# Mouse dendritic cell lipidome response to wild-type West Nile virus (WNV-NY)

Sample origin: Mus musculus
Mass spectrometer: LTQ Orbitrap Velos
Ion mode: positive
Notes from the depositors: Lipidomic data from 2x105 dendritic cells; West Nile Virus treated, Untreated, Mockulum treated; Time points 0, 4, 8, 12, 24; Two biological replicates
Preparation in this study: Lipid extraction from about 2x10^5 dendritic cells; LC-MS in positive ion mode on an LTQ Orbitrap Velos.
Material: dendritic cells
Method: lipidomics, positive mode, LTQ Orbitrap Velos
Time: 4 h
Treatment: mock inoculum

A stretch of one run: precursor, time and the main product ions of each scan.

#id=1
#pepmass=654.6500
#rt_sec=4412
No.|mass|Abund
1|199.2160|22
2|213.1577|74
3|227.2318|45
4|241.2134|268
5|255.2539|167
6|269.2530|612
7|283.2773|156
8|297.2891|275
9|311.3368|145
10|325.3618|94
11|339.3887|140
12|353.3800|146
13|367.3682|207
14|381.4025|210
15|395.4363|398
16|409.4557|233
17|423.4632|1000
18|437.4871|311
19|451.5161|814
20|465.5575|104
21|479.5155|134
22|493.5854|48
23|507.6090|65
24|535.6119|32
25|595.3730|16
26|599.3076|26
27|636.6531|138
28|637.4597|414

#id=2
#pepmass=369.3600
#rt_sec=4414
No.|mass|Abund
1|135.0501|421
2|147.0526|472
3|149.0727|313
4|161.1697|552
5|163.0961|169
6|165.0998|106
7|175.0686|348
8|179.1412|139
9|189.0967|347
10|201.1578|152
11|203.1032|442
12|205.1694|188
13|215.2241|393
14|217.1406|193
15|219.2385|244
16|229.2220|294
17|233.2334|663
18|243.1514|1000
19|245.1604|196
20|247.2603|212
21|257.2183|541
22|259.1623|514
23|261.1688|137
24|273.2242|387
25|285.2066|136
26|287.2325|587
27|313.2304|259
28|351.2305|191

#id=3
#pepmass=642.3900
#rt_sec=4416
No.|mass|Abund
1|99.9666|1000
2|426.3710|991
3|547.3027|952
4|596.3391|987

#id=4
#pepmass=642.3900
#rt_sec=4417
No.|mass|Abund
1|172.1647|91
2|195.0446|398
3|196.0083|93
4|199.1072|88
5|227.1292|78
6|271.3188|92
7|283.2186|141
8|475.4046|89
9|479.6766|86
10|480.5225|74
11|481.4597|131
12|482.4049|81
13|495.5525|145
14|507.7365|134
15|509.5528|544
16|523.3740|136
17|527.5657|68
18|537.7409|254
19|565.5614|87
20|585.7571|115
21|589.8801|70
22|591.7008|88
23|593.1158|79
24|606.4981|255
25|607.7168|193
26|623.6890|451
27|624.6997|539
28|625.6033|1000

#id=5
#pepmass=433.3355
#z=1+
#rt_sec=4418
No.|mass|Abund
1|94.0190|33
2|95.0689|37
3|98.9849|830
4|117.8840|38
5|123.1165|40
6|123.1430|35
7|127.0019|36
8|131.9184|37
9|147.1176|60
10|149.0243|1000
11|165.1840|36
12|182.0970|34
13|200.9239|33
14|208.9541|102
15|210.9504|104
16|244.9993|154
17|245.0960|40
18|276.3025|42
19|321.0304|51
20|377.0909|111

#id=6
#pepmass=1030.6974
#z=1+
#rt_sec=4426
No.|mass|Abund
1|355.3146|27
2|407.3681|33
3|508.2635|35
4|563.5582|31
5|608.8246|31
6|626.2235|28
7|647.4958|44
8|711.3385|65
9|821.6459|103
10|839.4508|34
11|851.6998|89
12|863.6393|227
13|881.7360|93
14|929.3922|29
15|931.5238|36
16|935.6621|1000
17|936.4023|91
18|937.7227|62
19|953.5674|180
20|965.7404|348
21|983.7891|26
22|985.7607|69
23|995.5709|609
24|996.2565|46
25|1001.0321|36
26|1002.4703|26
27|1012.9735|204
28|1013.7942|392

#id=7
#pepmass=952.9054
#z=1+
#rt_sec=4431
No.|mass|Abund
1|307.3152|143
2|437.5294|175
3|451.4987|198
4|493.5456|312
5|497.4072|211
6|507.6661|160
7|509.6180|263
8|511.4886|402
9|539.4817|391
10|563.8052|266
11|605.9121|132
12|621.2575|248
13|623.5436|160
14|653.6562|404
15|663.6688|142
16|665.5483|166
17|777.7583|493
18|791.7526|465
19|845.5651|675
20|863.6516|193
21|875.7169|867
22|899.9546|152
23|905.7396|441
24|908.6605|160
25|910.0465|143
26|917.1501|137
27|935.0732|409
28|935.9377|1000

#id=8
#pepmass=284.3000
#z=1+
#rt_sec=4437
No.|mass|Abund
1|102.1410|29
2|112.1425|18
3|116.1571|24
4|120.9715|19
5|130.1255|32
6|138.1160|25
7|139.1346|30
8|142.0489|20
9|144.1599|29
10|149.1652|33
11|150.1176|48
12|151.1376|20
13|154.1984|17
14|158.2035|126
15|163.1828|17
16|164.1930|22
17|170.1986|38
18|171.1720|34
19|172.2104|40
20|177.1989|28
21|178.2029|19
22|179.2242|19
23|248.2537|205
24|249.1990|476
25|265.3174|17
26|266.2550|338
27|267.2513|1000
28|268.1309|16

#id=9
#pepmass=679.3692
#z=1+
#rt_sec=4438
No.|mass|Abund
1|249.2334|64
2|275.1859|91
3|337.2395|110
4|367.4395|110
5|379.2220|120
6|390.4182|83
7|395.3988|93
8|423.4782|158
9|437.4178|182
10|471.4495|86
11|475.6619|68
12|483.4886|67
13|498.3755|77
14|515.7006|86
15|521.7262|63
16|523.7850|69
17|551.2917|71
18|561.6362|105
19|607.8838|58
20|620.9663|84
21|622.6912|84
22|623.4536|58
23|642.8753|88
24|643.6436|87
25|651.3318|53
26|661.6314|1000
27|662.6889|471
28|671.0645|114

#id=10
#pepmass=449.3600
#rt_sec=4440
No.|mass|Abund
1|86.1194|163
2|123.0071|79
3|141.0922|947
4|142.1012|532
5|143.1230|126
6|148.8882|42
7|151.9514|58
8|180.2142|41
9|187.0834|81
10|289.1829|439
11|290.1563|1000
12|291.1230|816
13|308.2201|309
14|309.1544|542
15|325.3679|53
16|329.3359|42
17|337.3961|45
18|371.2664|97
19|378.4324|52
20|389.3320|196
21|390.1847|56
22|391.1677|54
23|393.1368|196
24|395.4734|70
25|411.4174|60
26|421.4750|68
27|431.2308|427
28|432.0313|129

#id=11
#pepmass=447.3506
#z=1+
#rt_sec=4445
No.|mass|Abund
1|85.1128|228
2|99.0871|193
3|141.1068|676
4|148.9654|66
5|287.0919|11
6|289.0898|1000
7|307.1897|306
8|308.1150|11
9|429.4127|14
10|431.1992|11

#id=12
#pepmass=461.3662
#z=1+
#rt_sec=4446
No.|mass|Abund
1|85.0960|421
2|97.1326|38
3|99.1041|591
4|141.1242|919
5|149.0813|96
6|155.1819|656
7|167.1059|35
8|178.9211|30
9|247.2076|33
10|261.1944|27
11|288.3273|87
12|289.1330|979
13|290.2103|28
14|303.1319|1000
15|307.1499|448
16|321.1721|496
17|349.2528|38
18|384.2788|30
19|401.3862|37
20|403.4231|43
21|405.3084|51
22|411.4145|25
23|419.1396|48
24|425.2549|79
25|427.4103|96
26|443.3176|189
27|444.1864|27
28|452.8903|29

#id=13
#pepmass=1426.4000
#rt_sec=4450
No.|mass|Abund
1|1100.0027|768
2|1173.4581|1000
3|1306.3074|328
4|1395.9224|400
5|1409.6758|454
6|1410.5347|249

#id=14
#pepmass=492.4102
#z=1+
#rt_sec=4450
No.|mass|Abund
1|97.1018|652
2|100.9914|534
3|107.0208|451
4|160.1869|492
5|181.1995|664
6|228.2347|1000
7|230.8099|561
8|252.9383|419
9|275.1727|451
10|284.9149|541
11|365.2543|521
12|400.6585|476
13|415.2343|569

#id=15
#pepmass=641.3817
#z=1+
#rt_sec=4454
No.|mass|Abund
1|195.0535|1000
2|237.2045|55
3|267.2253|123
4|304.3599|60
5|307.1886|62
6|341.2584|100
7|387.4451|58
8|389.1479|82
9|395.3424|55
10|396.2117|55
11|399.4607|53
12|423.3505|127
13|436.7100|55
14|446.7102|74
15|452.5183|76
16|475.4502|60
17|479.5440|85
18|522.7322|141
19|535.2672|53
20|544.5029|91
21|564.5730|65
22|565.6694|62
23|569.3890|172
24|581.5426|92
25|585.4277|273
26|599.7402|58
27|623.5389|933
28|624.4858|848

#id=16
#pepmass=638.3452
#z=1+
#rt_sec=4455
No.|mass|Abund
1|95.0868|12
2|337.0266|33
3|338.0288|19
4|393.0893|93
5|394.0928|60
6|469.1216|14
7|470.1219|12
8|525.1833|80
9|526.1871|271
10|581.2464|135
11|582.2505|1000

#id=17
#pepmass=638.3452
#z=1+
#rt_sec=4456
No.|mass|Abund
1|526.3568|37
2|581.3363|174
3|582.2886|1000
4|583.4119|54
5|619.9093|17
6|620.6930|38
7|621.4193|140
8|622.0261|11

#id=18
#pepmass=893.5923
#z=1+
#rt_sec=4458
No.|mass|Abund
1|340.0081|177
2|349.2903|51
3|365.3598|78
4|385.4186|53
5|403.4302|60
6|405.4802|81
7|425.3679|56
8|483.1562|63
9|501.6776|987
10|508.6193|50
11|519.6152|1000
12|582.7491|85
13|595.6047|71
14|612.0273|65
15|625.5603|117
16|641.6394|56
17|665.7256|51
18|669.6023|50
19|674.4084|63
20|699.6532|59
21|759.5398|89
22|762.7659|81
23|835.0426|67
24|838.0300|82
25|873.7687|79
26|874.9438|90
27|876.0770|202
28|876.8806|113

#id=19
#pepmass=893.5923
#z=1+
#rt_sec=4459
No.|mass|Abund
1|283.3543|25
2|306.0912|20
3|339.9679|97
4|349.2834|40
5|397.3208|30
6|405.0109|60
7|409.4179|51
8|427.4690|36
9|459.3278|40
10|501.5718|1000
11|517.8341|40
12|518.8819|141
13|519.6917|710
14|593.3091|31
15|595.6088|34
16|599.8744|51
17|608.4455|32
18|667.3458|22
19|668.2612|22
20|674.4598|22
21|675.1685|26
22|703.6345|20
23|725.3627|47
24|771.8566|31
25|813.7683|40
26|833.9851|36
27|875.8871|151
28|876.7551|178

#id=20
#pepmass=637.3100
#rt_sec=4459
No.|mass|Abund
1|337.0263|12
2|393.0895|57
3|525.1834|193
4|581.2473|1000
5|637.3093|380

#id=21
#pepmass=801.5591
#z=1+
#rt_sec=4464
No.|mass|Abund
1|184.0786|10
2|203.0827|68
3|219.1826|1000
4|504.2610|20
5|548.4855|25
6|549.3735|41
7|560.0312|38
8|616.4100|11
9|671.8988|10
10|728.4178|73
11|741.7216|12
12|765.9631|16
13|782.8220|34
14|784.3936|335

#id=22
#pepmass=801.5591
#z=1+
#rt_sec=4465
No.|mass|Abund
1|184.1143|15
2|203.0897|61
3|219.1136|1000
4|220.0686|13
5|405.1655|11
6|504.0748|14
7|548.4664|37
8|549.3468|50
9|559.2896|14
10|560.4276|19
11|616.3175|19
12|727.2955|10
13|728.3525|99
14|741.7606|12
15|782.9327|56
16|783.9580|165
17|784.6030|210

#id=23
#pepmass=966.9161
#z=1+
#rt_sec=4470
No.|mass|Abund
1|451.6528|272
2|461.5368|141
3|478.7694|172
4|479.5162|193
5|507.7181|223
6|521.5476|254
7|525.5276|419
8|532.4409|168
9|553.5634|224
10|574.2617|139
11|594.6813|141
12|603.7014|148
13|609.5475|163
14|702.2026|138
15|707.8641|155
16|715.0559|216
17|735.8185|155
18|763.9622|143
19|791.9518|239
20|806.1345|161
21|877.1936|202
22|888.2704|157
23|906.7323|136
24|931.3997|175
25|932.2180|208
26|936.9608|159
27|948.9224|1000
28|949.7517|467

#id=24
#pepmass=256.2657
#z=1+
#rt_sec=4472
No.|mass|Abund
1|57.0220|19
2|70.0926|16
3|83.0981|31
4|102.1333|139
5|108.9408|27
6|112.1133|41
7|116.1377|102
8|121.1316|22
9|127.0893|17
10|130.1736|37
11|138.1842|43
12|144.0688|27
13|148.0999|29
14|156.1006|52
15|171.2238|49
16|180.0220|145
17|181.2206|20
18|184.2221|26
19|187.2333|55
20|197.0967|33
21|209.1896|55
22|210.1382|33
23|211.9370|16
24|214.2302|119
25|224.1252|62
26|228.2394|92
27|238.2978|1000
28|239.1015|175

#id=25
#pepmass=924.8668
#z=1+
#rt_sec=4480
No.|mass|Abund
1|237.1842|139
2|264.7746|140
3|466.7411|251
4|475.1346|157
5|507.6856|140
6|579.6345|604
7|602.8565|229
8|603.7774|170
9|625.3778|194
10|651.8220|150
11|660.7904|170
12|677.3767|369
13|704.9617|191
14|755.2926|187
15|785.8834|189
16|823.0781|193
17|827.7487|201
18|848.8717|224
19|851.1947|232
20|865.0891|219
21|868.0437|633
22|869.7260|202
23|880.1759|235
24|888.8356|338
25|897.0653|146
26|907.1857|722
27|908.0927|1000
28|908.7167|226

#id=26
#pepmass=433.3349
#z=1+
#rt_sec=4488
No.|mass|Abund
1|95.1293|25
2|127.1626|522
3|141.0558|675
4|149.0573|102
5|208.9306|30
6|210.9699|66
7|212.9120|26
8|245.0576|47
9|273.7284|27
10|275.1081|1000
11|279.1686|35
12|289.0964|879
13|293.2249|298
14|303.2590|64
15|307.3024|125
16|320.0701|42
17|320.9979|794
18|322.0406|98
19|322.9313|622
20|324.0826|61
21|335.3098|32
22|345.1003|26
23|362.2794|21
24|377.1766|280
25|397.3846|58
26|405.2857|23
27|415.3445|237
28|416.4198|146

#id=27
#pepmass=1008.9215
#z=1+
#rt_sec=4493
No.|mass|Abund
1|451.5498|370
2|479.5841|375
3|493.4135|310
4|507.6801|489
5|525.6237|156
6|539.5406|525
7|553.7943|271
8|567.5717|324
9|581.5636|256
10|595.7153|467
11|623.7271|392
12|651.7629|136
13|724.7544|119
14|735.6974|134
15|749.9183|196
16|755.4802|130
17|756.4498|309
18|763.8778|150
19|777.8534|283
20|791.8109|148
21|819.7878|197
22|834.1613|121
23|930.7611|117
24|931.9900|120
25|949.5688|197
26|973.5322|120
27|991.1420|1000
28|992.1785|262

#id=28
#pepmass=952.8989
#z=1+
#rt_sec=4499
No.|mass|Abund
1|295.2822|115
2|311.2894|169
3|383.4529|152
4|432.5157|116
5|567.8738|155
6|605.7073|200
7|607.7517|375
8|611.0345|99
9|621.3625|149
10|625.8136|109
11|631.8179|85
12|639.6094|98
13|651.6906|87
14|653.5430|86
15|655.5935|222
16|679.6187|121
17|700.4385|89
18|785.2764|144
19|807.1539|106
20|811.2026|104
21|845.7113|1000
22|875.7183|597
23|894.7145|77
24|896.8665|89
25|905.7874|668
26|917.1316|185
27|935.0981|775
28|936.0266|620

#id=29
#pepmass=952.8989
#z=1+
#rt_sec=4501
No.|mass|Abund
1|196.1369|181
2|369.2517|243
3|429.3678|144
4|553.6278|122
5|576.6647|146
6|607.6658|131
7|621.4680|167
8|653.7115|204
9|656.8340|182
10|671.7748|145
11|679.6920|315
12|729.5645|125
13|778.0433|172
14|782.9652|166
15|791.8627|167
16|804.5547|163
17|825.8844|113
18|861.6484|123
19|863.7938|250
20|875.7419|707
21|893.1445|410
22|893.8099|115
23|896.2761|158
24|905.7734|1000
25|916.8921|263
26|925.2065|124
27|934.9811|636
28|935.9795|317

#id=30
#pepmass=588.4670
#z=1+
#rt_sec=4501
No.|mass|Abund
1|111.0813|601
2|142.1237|926
3|255.7225|670
4|413.1801|707
5|432.1553|716
6|507.0426|710
7|511.1875|647
8|517.3248|730
9|529.8918|762
10|580.5114|1000

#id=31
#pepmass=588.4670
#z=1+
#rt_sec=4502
No.|mass|Abund
1|128.0562|77
2|142.1703|875
3|166.1700|65
4|202.1576|58
5|282.3291|51
6|283.1190|67
7|324.3549|56
8|346.2543|68
9|360.2922|54
10|366.3046|90
11|370.1641|129
12|396.1589|58
13|447.2922|189
14|456.2819|56
15|461.5511|125
16|462.2337|102
17|478.2729|69
18|494.3866|59
19|514.7720|77
20|524.2374|51
21|528.5606|167
22|529.6396|106
23|530.4816|63
24|546.6349|156
25|552.1769|159
26|570.5264|803
27|571.5637|1000
28|572.5664|77

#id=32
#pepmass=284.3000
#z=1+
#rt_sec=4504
No.|mass|Abund
1|112.1403|16
2|123.1343|16
3|129.0453|28
4|130.0932|16
5|136.1709|29
6|137.1668|21
7|142.1411|14
8|151.1513|21
9|158.1345|127
10|164.2072|35
11|170.2051|18
12|171.1422|17
13|178.1206|15
14|184.1168|16
15|185.2368|17
16|186.1844|34
17|193.2272|21
18|200.2479|24
19|224.2161|23
20|227.2031|20
21|228.2532|38
22|242.1645|18
23|247.2845|73
24|248.2481|104
25|249.2832|540
26|256.2607|103
27|266.2699|311
28|267.2702|1000

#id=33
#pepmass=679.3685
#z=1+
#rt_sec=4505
No.|mass|Abund
1|213.2046|90
2|289.2710|283
3|303.2715|97
4|311.0483|106
5|323.3828|226
6|335.2619|90
7|338.3589|115
8|342.3850|145
9|367.2825|127
10|417.5041|189
11|419.2558|133
12|429.4209|92
13|430.3742|100
14|475.3226|152
15|486.2250|135
16|565.6833|94
17|576.5381|101
18|601.3466|227
19|619.3737|190
20|620.5026|151
21|621.6506|203
22|623.5635|382
23|628.8875|142
24|637.5787|122
25|661.2872|1000
26|661.8881|438
27|662.5755|767
28|670.5342|189

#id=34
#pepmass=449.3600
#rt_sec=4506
No.|mass|Abund
1|85.1194|298
2|86.0948|137
3|141.1523|687
4|142.1102|510
5|143.1423|154
6|149.0147|51
7|171.0892|30
8|223.1218|35
9|288.1182|44
10|289.1688|389
11|290.2046|1000
12|291.1381|799
13|292.0576|38
14|307.2306|87
15|308.1733|258
16|309.2296|300
17|389.2632|143
18|390.4048|52
19|393.1641|119
20|403.4764|35
21|405.4956|31
22|407.0077|34
23|413.4503|71
24|422.2679|30
25|430.6994|131
26|431.5108|439
27|432.3374|115
28|433.3810|60

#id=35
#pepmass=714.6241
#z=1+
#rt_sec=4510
No.|mass|Abund
1|238.2247|73
2|266.2762|136
3|331.2539|80
4|364.4216|105
5|376.2537|109
6|398.1453|90
7|441.4198|348
8|452.7105|112
9|455.4824|96
10|458.4684|94
11|459.1615|70
12|480.5877|225
13|523.4294|148
14|535.7936|92
15|539.9167|171
16|544.7715|85
17|551.5499|242
18|552.4629|126
19|561.6348|83
20|617.7977|155
21|642.0352|153
22|654.6144|211
23|669.3215|173
24|678.6715|401
25|679.7979|193
26|686.7909|105
27|696.7631|1000
28|697.6942|769

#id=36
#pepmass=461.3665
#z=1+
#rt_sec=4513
No.|mass|Abund
1|99.1014|267
2|113.1407|59
3|121.0575|14
4|138.8573|18
5|141.1435|768
6|148.9875|99
7|151.1456|18
8|155.0574|519
9|155.8255|21
10|205.1240|17
11|279.1195|14
12|289.0314|1000
13|291.3412|14
14|301.8065|37
15|303.1147|713
16|307.2363|408
17|321.2044|265
18|349.1903|13
19|377.1184|19
20|379.4675|33
21|401.4216|19
22|403.2731|19
23|405.3987|34
24|418.3525|15
25|433.2951|15
26|443.3863|107
27|444.3517|57
28|445.0959|16

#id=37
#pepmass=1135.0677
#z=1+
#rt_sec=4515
No.|mass|Abund
1|423.4546|10
2|749.6962|18
3|833.8198|506
4|847.9447|12
5|861.8503|1000
6|863.0883|15
7|889.9677|144
8|1116.3336|11
9|1117.2469|18

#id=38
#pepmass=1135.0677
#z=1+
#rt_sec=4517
No.|mass|Abund
1|479.5845|11
2|721.6578|15
3|833.8368|463
4|861.8499|1000
5|862.7203|23
6|889.9916|112
7|1117.3396|27

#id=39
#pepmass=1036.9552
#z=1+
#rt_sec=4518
No.|mass|Abund
1|423.5130|544
2|451.5452|588
3|479.5723|974
4|493.5252|206
5|507.5403|1000
6|535.6361|195
7|539.4352|194
8|567.5140|811
9|581.5706|255
10|595.6177|621
11|623.5712|774
12|651.6340|701
13|665.6246|445
14|763.8881|327
15|777.8419|491
16|791.8209|349
17|819.9294|293
18|833.9238|188
19|847.8860|473
20|861.8185|458
21|875.9741|654
22|889.9449|433
23|918.9941|207
24|931.8374|365
25|1003.9454|208
26|1006.9518|271
27|1019.1104|678
28|1020.1176|476

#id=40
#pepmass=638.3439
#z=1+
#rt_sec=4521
No.|mass|Abund
1|337.0257|34
2|338.0286|16
3|393.0886|86
4|394.0933|68
5|469.1207|19
6|470.1277|23
7|525.1851|84
8|526.1878|271
9|581.2466|143
10|582.2506|1000

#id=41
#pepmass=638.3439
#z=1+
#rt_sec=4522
No.|mass|Abund
1|526.2102|19
2|581.2816|139
3|582.3015|1000
4|583.2953|48
5|603.6008|11
6|619.6414|18
7|620.8035|63
8|621.5461|172

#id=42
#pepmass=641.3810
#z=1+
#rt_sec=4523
No.|mass|Abund
1|93.0300|473
2|109.1020|662
3|123.1175|554
4|155.1394|440
5|175.1015|528
6|195.0387|945
7|229.8636|462
8|230.8145|468
9|283.2637|1000
10|357.8592|522
11|588.4369|520
12|629.2612|561
13|634.7749|588

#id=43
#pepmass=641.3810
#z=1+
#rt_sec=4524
No.|mass|Abund
1|171.0913|65
2|194.9551|700
3|247.0858|74
4|267.2913|100
5|281.2911|81
6|327.3369|98
7|340.0278|62
8|388.0155|88
9|389.1626|200
10|390.0741|61
11|418.8756|60
12|513.7541|72
13|528.5302|71
14|543.5237|101
15|556.7881|58
16|578.4644|125
17|581.6487|168
18|582.4375|105
19|584.6397|71
20|585.3699|273
21|598.5298|69
22|599.5514|106
23|605.7222|153
24|613.5070|131
25|622.5112|438
26|623.5939|1000
27|624.3858|532
28|632.4655|77

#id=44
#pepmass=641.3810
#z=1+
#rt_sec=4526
No.|mass|Abund
1|195.0869|1000
2|277.2072|98
3|333.3893|103
4|389.6508|182
5|402.3692|124
6|435.5042|86
7|452.5506|127
8|453.1966|88
9|489.5448|135
10|503.2715|100
11|508.6051|151
12|513.5258|86
13|528.6551|123
14|545.7177|100
15|564.8683|93
16|566.5640|93
17|581.3134|345
18|582.3967|336
19|586.6068|104
20|596.7725|106
21|597.8228|98
22|606.6364|96
23|613.5148|84
24|622.6537|416
25|623.5166|727
26|624.4764|941
27|625.3925|133
28|631.7130|136

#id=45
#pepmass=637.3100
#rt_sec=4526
No.|mass|Abund
1|393.0892|58
2|469.1208|11
3|525.1839|179
4|581.2476|1000
5|637.3101|398

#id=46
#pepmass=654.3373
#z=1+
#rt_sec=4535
No.|mass|Abund
1|120.9210|213
2|209.1097|224
3|252.0363|227
4|256.1607|242
5|313.2636|242
6|469.8895|245
7|581.2510|1000
8|637.3171|377
9|648.2994|222

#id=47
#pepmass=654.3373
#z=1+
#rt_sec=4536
No.|mass|Abund
1|598.2906|13
2|635.7308|16
3|637.2916|1000
4|638.1853|25

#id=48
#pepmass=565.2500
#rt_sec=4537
No.|mass|Abund
1|215.1368|49
2|223.0353|14
3|241.1691|36
4|271.1847|105
5|279.1122|53
6|281.2802|371
7|282.3303|88
8|299.2997|106
9|309.3498|420
10|310.2700|63
11|327.3337|99
12|335.2351|191
13|377.1998|24
14|453.1006|83
15|509.1737|1000
16|509.9196|38
17|510.6599|22
18|546.7467|12
19|547.6177|83
20|548.4484|21

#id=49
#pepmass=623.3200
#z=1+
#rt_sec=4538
No.|mass|Abund
1|159.0935|19
2|215.1163|23
3|216.2175|28
4|241.2304|39
5|242.2507|46
6|243.1960|33
7|271.2213|45
8|272.1976|70
9|273.2878|66
10|279.2041|22
11|280.1738|31
12|335.1855|27
13|336.2103|86
14|337.2683|69
15|361.0830|68
16|417.1939|410
17|433.2035|97
18|434.1737|151
19|435.2126|54
20|509.3833|30
21|510.2742|167
22|511.2479|337
23|565.3503|21
24|566.3629|306
25|567.3264|1000
26|568.2632|19
27|604.7618|19
28|605.7321|37

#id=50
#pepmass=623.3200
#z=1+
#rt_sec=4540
No.|mass|Abund
1|215.1066|25
2|216.1478|37
3|241.2128|42
4|242.1794|42
5|243.1760|38
6|271.2058|52
7|272.2344|58
8|273.2087|54
9|279.1618|25
10|335.1476|41
11|336.1658|108
12|337.2010|110
13|361.1623|64
14|417.1758|477
15|433.2068|83
16|434.1932|194
17|435.1881|78
18|454.1503|28
19|455.1898|38
20|509.3324|32
21|510.2673|232
22|511.2108|376
23|559.5426|22
24|565.4979|36
25|566.3309|277
26|567.2913|1000
27|605.6279|18
28|606.7346|23

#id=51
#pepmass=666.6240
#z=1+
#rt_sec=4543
No.|mass|Abund
1|98.0758|40
2|98.0803|42
3|158.2039|51
4|238.2871|52
5|271.2072|89
6|274.7441|53
7|279.1143|110
8|311.3008|56
9|331.9569|51
10|335.1843|79
11|366.2293|47
12|433.1475|53
13|509.1894|470
14|565.2524|139
15|621.3144|1000
16|624.9512|53
17|635.3395|53
